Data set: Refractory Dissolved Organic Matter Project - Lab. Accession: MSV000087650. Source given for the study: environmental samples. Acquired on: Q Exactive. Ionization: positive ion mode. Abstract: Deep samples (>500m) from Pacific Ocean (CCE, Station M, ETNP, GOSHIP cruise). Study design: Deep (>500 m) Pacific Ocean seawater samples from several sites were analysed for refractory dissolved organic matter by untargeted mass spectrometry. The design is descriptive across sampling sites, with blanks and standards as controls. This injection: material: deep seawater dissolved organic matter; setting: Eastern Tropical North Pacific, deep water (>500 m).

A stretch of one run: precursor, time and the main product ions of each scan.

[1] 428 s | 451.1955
271.1320; 42 | 285.1100; 39 | 285.1478; 40 | 295.1332; 43 | 299.1277; 56 | 313.1442; 57 | 317.1393; 45 | 327.1605; 45
331.1550; 46 | 341.1392; 68 | 355.1545; 53 | 359.1512; 73 | 373.1658; 62 | 377.1610; 43 | 391.1773; 52 | 419.1720; 69
433.1824; 50 | 451.2018; 1000

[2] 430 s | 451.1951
271.1331; 33 | 285.1088; 34 | 295.1334; 41 | 299.1299; 40 | 313.1449; 57 | 327.1234; 33 | 327.1609; 42 | 331.1550; 41
341.1401; 66 | 345.1675; 34 | 355.1548; 51 | 359.1510; 67 | 373.1663; 63 | 377.1621; 35 | 391.1790; 48 | 419.1687; 59
433.1837; 48 | 451.2014; 1000

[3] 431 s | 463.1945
297.1486; 31 | 311.1281; 30 | 315.1588; 24 | 325.1433; 42 | 329.1359; 25 | 339.1601; 28 | 343.1546; 33 | 353.1371; 33
357.1696; 26 | 367.1542; 30 | 371.1497; 34 | 385.1601; 40 | 401.1934; 31 | 403.1763; 43 | 419.2072; 39 | 431.1696; 54
445.1786; 32 | 463.1990; 1000

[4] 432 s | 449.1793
311.1271; 34 | 311.1633; 28 | 329.1380; 40 | 329.1744; 29 | 339.1279; 28 | 339.1550; 29 | 343.1841; 28 | 353.1745; 29
357.1357; 30 | 357.1680; 39 | 371.1482; 42 | 371.1841; 42 | 389.1576; 45 | 405.1862; 35 | 417.1466; 45 | 417.1979; 31
431.2136; 31 | 449.1736; 1000

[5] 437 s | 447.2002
309.1487; 631 | 313.1434; 530 | 323.1301; 500 | 323.1590; 469 | 327.1223; 467 | 327.1595; 677 | 337.1432; 594 | 341.1370; 519
341.1737; 822 | 351.1578; 540 | 355.1538; 678 | 369.1697; 1000 | 373.1674; 470 | 387.1800; 903 | 401.1960; 483 | 415.1285; 485
415.1754; 815 | 429.1851; 565

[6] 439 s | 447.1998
281.1529; 487 | 295.1326; 469 | 309.1492; 598 | 313.1438; 507 | 323.1646; 498 | 327.1233; 493 | 327.1596; 783 | 337.1434; 597
341.1373; 455 | 341.1750; 545 | 351.1587; 597 | 355.1539; 607 | 369.1705; 1000 | 373.1620; 554 | 387.1788; 701 | 401.1968; 535
415.1749; 837 | 429.1870; 812

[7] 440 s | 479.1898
227.1045; 23 | 245.1156; 22 | 299.1263; 24 | 313.1471; 30 | 327.1588; 25 | 341.1378; 26 | 359.1508; 31 | 369.1305; 23
369.1700; 32 | 387.1785; 23 | 401.1525; 28 | 419.1656; 34 | 435.1974; 38 | 447.1589; 56 | 447.2054; 25 | 461.1664; 31
461.2208; 22 | 479.1844; 1000

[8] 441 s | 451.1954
177.0900; 36 | 245.1174; 34 | 257.1167; 39 | 299.1279; 43 | 313.1443; 58 | 317.1396; 32 | 327.1247; 31 | 327.1607; 40
331.1544; 62 | 341.1398; 57 | 355.1543; 38 | 359.1495; 66 | 373.1619; 55 | 377.1600; 43 | 391.1768; 56 | 419.1671; 76
433.1828; 42 | 451.2003; 1000

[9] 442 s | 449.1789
269.1170; 32 | 311.1289; 31 | 311.1647; 40 | 325.1445; 31 | 329.1395; 35 | 339.1607; 31 | 343.1555; 31 | 353.1766; 36
357.1332; 30 | 357.1704; 42 | 371.1466; 35 | 371.1856; 58 | 375.1798; 38 | 389.1559; 42 | 405.1876; 50 | 417.1476; 46
431.1589; 30 | 449.1740; 1000

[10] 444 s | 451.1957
177.0910; 31 | 229.1226; 36 | 241.1232; 31 | 285.1495; 32 | 295.1342; 36 | 299.1290; 54 | 313.1447; 60 | 327.1248; 47
331.1561; 61 | 341.1401; 62 | 345.1656; 45 | 355.1560; 36 | 359.1520; 60 | 373.1623; 47 | 391.1797; 51 | 419.1690; 69
433.1806; 47 | 451.1998; 1000

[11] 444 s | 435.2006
283.1329; 443 | 297.1482; 567 | 301.1427; 515 | 311.1269; 413 | 311.1635; 456 | 315.1231; 419 | 315.1580; 586 | 325.1426; 651
329.1392; 446 | 339.1591; 490 | 343.1537; 773 | 357.1701; 877 | 361.1655; 410 | 375.1811; 576 | 385.1646; 507 | 403.1351; 467
403.1757; 1000 | 417.1914; 649

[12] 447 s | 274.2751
106.0858; 7 | 256.2632; 14 | 274.2733; 1000

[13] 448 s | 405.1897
267.1379; 62 | 271.1325; 52 | 285.1144; 55 | 285.1478; 83 | 299.1296; 54 | 299.1658; 81 | 313.1450; 98 | 327.1245; 48
327.1610; 146 | 331.1566; 62 | 341.1764; 47 | 345.1358; 61 | 345.1728; 117 | 355.1557; 65 | 359.1858; 87 | 373.1655; 92
387.1780; 79 | 405.1919; 1000

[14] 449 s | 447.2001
281.1529; 31 | 295.1329; 30 | 309.1498; 47 | 313.1443; 33 | 327.1597; 56 | 337.1447; 35 | 341.1746; 39 | 351.1653; 29
355.1548; 51 | 369.1713; 68 | 369.2076; 29 | 373.1656; 36 | 387.1818; 57 | 397.1624; 32 | 415.1786; 46 | 429.1839; 43
429.2380; 30 | 447.2054; 1000

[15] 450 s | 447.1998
267.1378; 32 | 309.1492; 41 | 323.1644; 35 | 327.1234; 30 | 327.1592; 45 | 337.1441; 35 | 341.1756; 44 | 351.1600; 29
355.1548; 41 | 355.1918; 31 | 369.1707; 55 | 369.2079; 31 | 387.1804; 49 | 401.1928; 29 | 403.2106; 34 | 415.1762; 54
429.1865; 56 | 447.2048; 1000

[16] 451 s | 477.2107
297.1488; 512 | 311.1635; 438 | 313.1444; 428 | 325.1435; 752 | 339.1590; 636 | 343.1534; 442 | 353.1751; 512 | 357.1718; 665
367.1531; 874 | 367.1917; 430 | 385.1645; 515 | 399.1782; 838 | 403.1768; 510 | 415.2106; 438 | 417.1922; 504 | 433.2267; 766
445.1889; 800 | 459.1967; 1000

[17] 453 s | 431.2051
311.1269; 552 | 311.1634; 585 | 325.1424; 516 | 325.1791; 530 | 335.1642; 365 | 339.1584; 595 | 353.1371; 516 | 353.1743; 764
357.1698; 389 | 367.1896; 381 | 371.1474; 556 | 371.1848; 1000 | 381.1694; 454 | 385.2029; 540 | 387.1767; 483 | 399.1403; 463
399.1797; 562 | 413.1934; 738

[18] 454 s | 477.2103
161.0942; 393 | 297.1454; 412 | 311.1263; 410 | 311.1639; 393 | 325.1411; 445 | 339.1575; 605 | 353.1361; 429 | 357.1332; 526
357.1671; 568 | 367.1533; 639 | 371.1859; 410 | 381.1695; 416 | 385.1631; 644 | 399.1784; 399 | 417.1912; 443 | 433.1742; 505
445.1890; 1000 | 459.1930; 678

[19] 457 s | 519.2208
109.0648; 19 | 123.0801; 21 | 189.0914; 25 | 191.1067; 19 | 203.1056; 21 | 217.0867; 20 | 217.1227; 21 | 219.1013; 22
257.1169; 20 | 283.1332; 18 | 339.1615; 19 | 381.1707; 20 | 395.1885; 19 | 441.1928; 19 | 475.2339; 25 | 487.1983; 57
501.2022; 37 | 519.2263; 1000

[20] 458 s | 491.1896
159.1162; 22 | 311.1266; 23 | 325.1431; 26 | 339.1593; 32 | 353.1368; 25 | 353.1755; 32 | 367.1918; 26 | 371.1859; 22
381.1715; 28 | 385.1648; 26 | 399.1834; 30 | 413.1968; 30 | 431.2114; 27 | 447.1923; 48 | 459.1650; 44 | 459.2119; 40
473.2162; 31 | 491.1930; 1000

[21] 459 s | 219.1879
159.1166; 7 | 219.1867; 1000

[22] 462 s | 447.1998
281.1531; 38 | 295.1328; 39 | 309.1496; 36 | 323.1652; 37 | 327.1602; 52 | 337.1452; 31 | 341.1390; 28 | 341.1750; 44
351.1595; 34 | 355.1545; 53 | 355.1923; 35 | 369.1707; 43 | 369.2085; 34 | 373.1691; 30 | 387.1830; 69 | 415.1758; 64
429.1852; 41 | 447.2036; 1000

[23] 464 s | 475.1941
191.1062; 18 | 217.1216; 18 | 337.1445; 25 | 337.1800; 19 | 341.1745; 18 | 351.1952; 22 | 355.1544; 25 | 365.1378; 19
369.1682; 26 | 379.1909; 18 | 383.1505; 21 | 397.2005; 26 | 415.1766; 22 | 431.2014; 33 | 443.1641; 38 | 457.1818; 18
457.2263; 39 | 475.1893; 1000

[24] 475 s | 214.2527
140.9999; 6 | 214.2524; 1000

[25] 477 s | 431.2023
293.1523; 480 | 297.1470; 474 | 311.1263; 571 | 311.1631; 649 | 325.1785; 574 | 339.1576; 819 | 353.1367; 446 | 353.1742; 853
357.1698; 546 | 367.1896; 432 | 371.1476; 427 | 371.1843; 1000 | 381.1697; 573 | 385.1997; 453 | 387.1775; 511 | 399.1355; 441
399.1815; 795 | 413.1924; 625

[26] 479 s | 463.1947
297.1487; 21 | 311.1289; 22 | 325.1462; 27 | 339.1582; 25 | 343.1540; 22 | 343.1911; 25 | 353.1383; 23 | 353.1751; 34
367.1905; 24 | 371.1854; 26 | 385.2065; 29 | 389.1596; 22 | 403.1732; 47 | 419.2041; 33 | 431.1646; 41 | 431.2090; 24
445.2258; 23 | 463.1911; 1000

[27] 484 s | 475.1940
109.1009; 532 | 177.0906; 593 | 193.0862; 539 | 281.1184; 506 | 323.1644; 602 | 337.1446; 619 | 351.1612; 560 | 355.1552; 576
365.1768; 696 | 369.1718; 595 | 383.1872; 516 | 397.2019; 920 | 415.1755; 560 | 415.2156; 508 | 431.1998; 1000 | 443.1604; 919
443.2151; 778 | 457.2203; 588

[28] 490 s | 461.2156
179.1066; 469 | 309.1498; 517 | 323.1281; 495 | 323.1650; 755 | 337.1799; 580 | 341.1399; 576 | 341.1776; 742 | 351.1606; 757
355.1927; 687 | 369.1715; 919 | 383.1813; 639 | 387.1824; 545 | 401.1582; 505 | 401.1951; 938 | 417.1800; 654 | 417.2342; 665
429.1909; 1000 | 443.2005; 660

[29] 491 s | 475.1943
177.0896; 450 | 219.1009; 420 | 295.1331; 423 | 323.1640; 440 | 337.1442; 441 | 337.1800; 458 | 351.1581; 414 | 355.1543; 556
369.1688; 421 | 369.2084; 490 | 379.1900; 477 | 397.2007; 504 | 415.1685; 631 | 415.2127; 452 | 431.1997; 1000 | 443.1554; 623
443.2123; 606 | 457.2235; 701

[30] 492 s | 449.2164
241.1233; 433 | 283.1342; 417 | 297.1502; 439 | 311.1656; 729 | 315.1605; 463 | 325.1814; 418 | 329.1395; 475 | 329.1772; 467
339.1608; 764 | 343.1566; 451 | 353.1760; 524 | 357.1719; 811 | 371.1880; 530 | 375.1776; 459 | 389.1989; 571 | 399.1797; 478
417.1931; 909 | 431.2062; 1000

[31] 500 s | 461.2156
309.1498; 668 | 323.1647; 536 | 327.1603; 534 | 337.1451; 569 | 337.1791; 448 | 341.1385; 450 | 341.1752; 532 | 351.1598; 820
355.1911; 480 | 365.1761; 675 | 369.1707; 796 | 369.2094; 463 | 383.1827; 918 | 387.1826; 516 | 401.1976; 622 | 417.2296; 818
429.1897; 1000 | 443.1981; 749

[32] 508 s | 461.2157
233.1175; 26 | 267.1377; 25 | 295.1341; 32 | 323.1648; 26 | 337.1442; 24 | 341.1757; 35 | 351.1574; 33 | 355.1915; 27
365.2115; 25 | 369.1702; 41 | 383.1853; 37 | 383.2239; 25 | 401.1971; 23 | 411.1796; 26 | 417.2278; 31 | 429.1915; 53
443.2445; 24 | 461.2203; 1000

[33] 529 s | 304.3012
58.0648; 5 | 91.0538; 65 | 212.2368; 122 | 213.2403; 18 | 304.2992; 1000

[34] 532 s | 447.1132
387.2176; 5 | 415.1691; 7 | 432.0903; 8 | 447.1139; 1000

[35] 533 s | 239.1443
197.0952; 9 | 197.1324; 6 | 211.1113; 11 | 211.1477; 5 | 221.1331; 5 | 239.1424; 1000

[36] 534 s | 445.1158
173.0959; 6 | 269.1539; 7 | 307.1707; 6 | 325.1810; 8 | 339.1588; 7 | 339.1969; 6 | 353.1759; 10 | 367.1893; 13
385.1989; 14 | 395.1841; 7 | 399.2171; 6 | 401.2316; 8 | 413.1955; 12 | 427.2121; 7 | 427.2514; 8 | 430.0965; 7
431.9997; 5 | 445.1156; 1000

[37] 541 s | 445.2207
293.1535; 31 | 307.1327; 33 | 307.1687; 28 | 321.1504; 30 | 325.1811; 34 | 335.1650; 34 | 339.1973; 34 | 353.1759; 47
367.1911; 34 | 367.2293; 44 | 371.1865; 35 | 385.2024; 54 | 395.2236; 31 | 413.1910; 43 | 427.2112; 29 | 427.2519; 31
432.0022; 36 | 445.2235; 1000

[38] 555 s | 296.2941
66.9166; 5 | 222.0997; 6 | 236.1527; 7 | 262.8015; 6 | 268.1415; 7 | 276.0524; 7 | 278.2213; 5 | 279.2337; 7
281.1301; 5 | 296.2939; 1000

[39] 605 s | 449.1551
133.0643; 1000 | 361.3059; 44 | 383.0956; 146 | 403.1218; 210 | 405.2396; 46 | 421.1326; 940 | 426.1381; 180 | 431.3095; 66
444.1488; 169

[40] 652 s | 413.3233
412.3114; 103 | 413.2545; 27 | 413.3231; 1000

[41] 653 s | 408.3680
87.0433; 1000 | 188.0852; 437 | 205.1210; 921 | 209.8086; 382 | 255.9930; 363 | 268.0717; 367 | 311.8545; 381

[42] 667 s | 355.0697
73.0464; 95 | 91.0569; 1000 | 114.0730; 324 | 268.9780; 358 | 285.0092; 713 | 286.9886; 253 | 303.0195; 465 | 304.9994; 66

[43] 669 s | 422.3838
87.0435; 303 | 141.0276; 47 | 202.0661; 50 | 212.2295; 52 | 305.2185; 49 | 332.2923; 124 | 417.1394; 99 | 422.3782; 1000

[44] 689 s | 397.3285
80.9447; 29 | 120.1551; 31 | 183.9265; 21 | 266.1639; 20 | 321.3239; 20 | 379.3127; 472 | 397.3310; 1000

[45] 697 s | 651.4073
143.0696; 78 | 161.0802; 40 | 183.0623; 173 | 197.0783; 105 | 373.1893; 42 | 381.1505; 109 | 395.1665; 417 | 455.3387; 56
469.3512; 140 | 477.3171; 418 | 491.3328; 933 | 651.4054; 1000

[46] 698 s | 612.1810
91.0569; 457 | 167.0549; 323 | 221.0839; 102 | 239.0943; 565 | 240.0949; 177 | 241.0913; 289 | 285.0086; 217 | 287.0105; 139
299.0609; 388 | 300.0612; 177 | 301.0583; 341 | 303.0193; 135 | 355.0687; 662 | 356.0697; 402 | 357.0669; 1000 | 373.0784; 121
375.0778; 208 | 420.9919; 183

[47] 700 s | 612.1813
91.0569; 424 | 167.0550; 316 | 239.0943; 547 | 240.0947; 170 | 241.0914; 263 | 268.9776; 99 | 285.0085; 187 | 287.0104; 124
299.0608; 356 | 300.0618; 161 | 301.0584; 326 | 303.0196; 127 | 355.0689; 569 | 356.0695; 336 | 357.0669; 1000 | 373.0789; 109
375.0776; 196 | 420.9911; 185

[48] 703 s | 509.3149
61.0790; 31 | 61.9046; 32 | 93.0735; 42 | 103.1059; 34 | 185.0272; 37 | 253.2587; 37 | 254.2470; 108 | 282.2784; 101
299.3034; 36 | 355.3442; 39 | 360.6544; 34 | 400.4415; 32 | 446.9281; 37 | 470.9385; 41 | 509.3170; 1000

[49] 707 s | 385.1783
160.9947; 27 | 273.1199; 135 | 385.1780; 1000

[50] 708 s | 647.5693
52.9755; 10 | 71.0435; 11 | 84.0716; 13 | 91.9907; 10 | 145.0112; 11 | 193.8277; 12 | 193.9803; 11 | 232.7346; 12
287.0096; 10 | 339.2358; 12 | 385.1794; 17 | 470.7497; 11 | 486.4507; 13 | 519.3644; 17 | 527.3939; 22 | 553.9770; 11
574.0754; 12 | 647.5694; 1000

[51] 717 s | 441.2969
142.9383; 140 | 160.1780; 47 | 171.0052; 113 | 189.0161; 129 | 197.2375; 50 | 315.1559; 1000

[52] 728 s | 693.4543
189.1112; 36 | 197.0778; 150 | 211.0932; 209 | 225.1098; 155 | 415.2308; 45 | 437.2135; 583 | 469.3532; 50 | 483.3685; 91
491.3341; 393 | 497.3833; 83 | 505.3490; 531 | 519.3643; 500 | 533.3805; 31 | 693.4521; 1000

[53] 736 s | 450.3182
358.3070; 187 | 360.3226; 1000 | 404.3138; 70 | 450.3181; 938

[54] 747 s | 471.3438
91.1193; 36 | 131.9855; 38 | 239.1778; 42 | 273.7708; 39 | 284.7213; 43 | 315.1558; 156 | 386.1827; 81 | 430.0409; 42
471.3410; 1000

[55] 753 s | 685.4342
670.4078; 5 | 685.4333; 1000

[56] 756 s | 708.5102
439.2023; 59 | 495.2642; 983 | 551.3265; 1000 | 607.3885; 350 | 663.4482; 48

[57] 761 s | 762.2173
91.0568; 432 | 149.0443; 186 | 167.0548; 662 | 169.0513; 222 | 225.0421; 207 | 239.0941; 382 | 240.0950; 211 | 241.0913; 279
299.0608; 741 | 300.0614; 570 | 301.0583; 1000 | 302.0587; 287 | 357.0667; 194 | 359.0275; 304 | 360.0280; 300 | 361.0252; 704
362.0255; 293 | 363.0228; 263

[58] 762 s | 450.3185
358.3074; 204 | 360.3226; 1000 | 404.3141; 74 | 450.3178; 995

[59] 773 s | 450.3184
358.3071; 184 | 360.3226; 1000 | 404.3107; 73 | 450.3177; 971

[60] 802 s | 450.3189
358.3073; 211 | 360.3229; 952 | 404.3127; 95 | 450.3184; 1000

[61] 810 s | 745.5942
64.0836; 55 | 83.0462; 57 | 88.8787; 74 | 91.0051; 60 | 103.8848; 52 | 167.0636; 58 | 195.0982; 510 | 304.9436; 67
369.8536; 62 | 465.6566; 62 | 467.3746; 160 | 489.3535; 869 | 551.5035; 239 | 554.6580; 63 | 573.4872; 113 | 618.2851; 71
643.2745; 62 | 745.5936; 1000

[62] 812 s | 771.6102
62.9170; 56 | 109.1008; 124 | 173.1186; 59 | 195.0031; 97 | 195.0988; 773 | 413.2224; 59 | 443.4112; 58 | 467.3749; 112
489.3529; 718 | 493.3916; 102 | 497.9405; 55 | 506.6898; 68 | 515.3717; 616 | 520.9102; 53 | 577.5141; 309 | 599.5068; 178
652.5102; 66 | 771.6106; 1000

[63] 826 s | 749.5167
108.1001; 41 | 137.9357; 42 | 176.1778; 40 | 225.1090; 399 | 299.8202; 43 | 327.9506; 41 | 394.3338; 72 | 443.2670; 67
465.2446; 664 | 471.8380; 51 | 525.4185; 107 | 538.1772; 42 | 547.3947; 1000 | 749.5139; 784

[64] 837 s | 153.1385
70.9419; 14 | 88.9518; 22 | 102.0216; 23 | 106.9627; 26 | 107.0005; 12 | 108.9607; 15 | 111.9679; 166 | 120.0315; 17
125.9636; 15 | 128.0190; 14 | 129.9785; 285 | 130.0164; 158 | 147.9660; 12 | 147.9749; 27 | 148.0269; 56 | 153.1382; 1000

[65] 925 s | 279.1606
56.9968; 184 | 57.9324; 192 | 70.0477; 198 | 149.0222; 1000 | 167.0319; 221 | 170.9473; 198 | 204.2457; 183 | 219.1011; 309
219.1372; 300 | 223.8852; 177 | 261.1478; 194 | 279.1597; 515

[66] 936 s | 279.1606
71.0853; 233 | 79.9188; 243 | 80.8996; 223 | 81.9378; 233 | 90.8961; 202 | 107.0135; 202 | 112.9930; 241 | 143.8651; 205
149.0225; 1000 | 166.1563; 229 | 189.1279; 256 | 191.1062; 341 | 199.2253; 215 | 204.0411; 202 | 209.8790; 231 | 233.1170; 247
261.1110; 329 | 279.1599; 477

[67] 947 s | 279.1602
52.0126; 132 | 69.8949; 122 | 123.8978; 119 | 137.0586; 160 | 149.0229; 1000 | 167.0324; 275 | 205.0844; 249 | 218.1620; 147
219.1010; 164 | 224.9086; 141 | 233.1157; 157 | 261.1116; 265 | 279.1601; 377

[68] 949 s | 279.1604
52.0099; 212 | 83.0452; 247 | 84.0705; 218 | 87.0034; 209 | 97.9783; 208 | 114.9530; 242 | 121.9964; 259 | 143.1028; 244
149.0228; 1000 | 156.0115; 249 | 167.0339; 421 | 179.1054; 234 | 204.0431; 391 | 205.1217; 433 | 219.1003; 571 | 233.1154; 474
261.0505; 230 | 261.1110; 370

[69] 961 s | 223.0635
59.9409; 76 | 60.9056; 78 | 66.9471; 95 | 163.0742; 129 | 165.8001; 96 | 177.0908; 100 | 181.0844; 99 | 204.2469; 89
205.0842; 89 | 223.0621; 1000
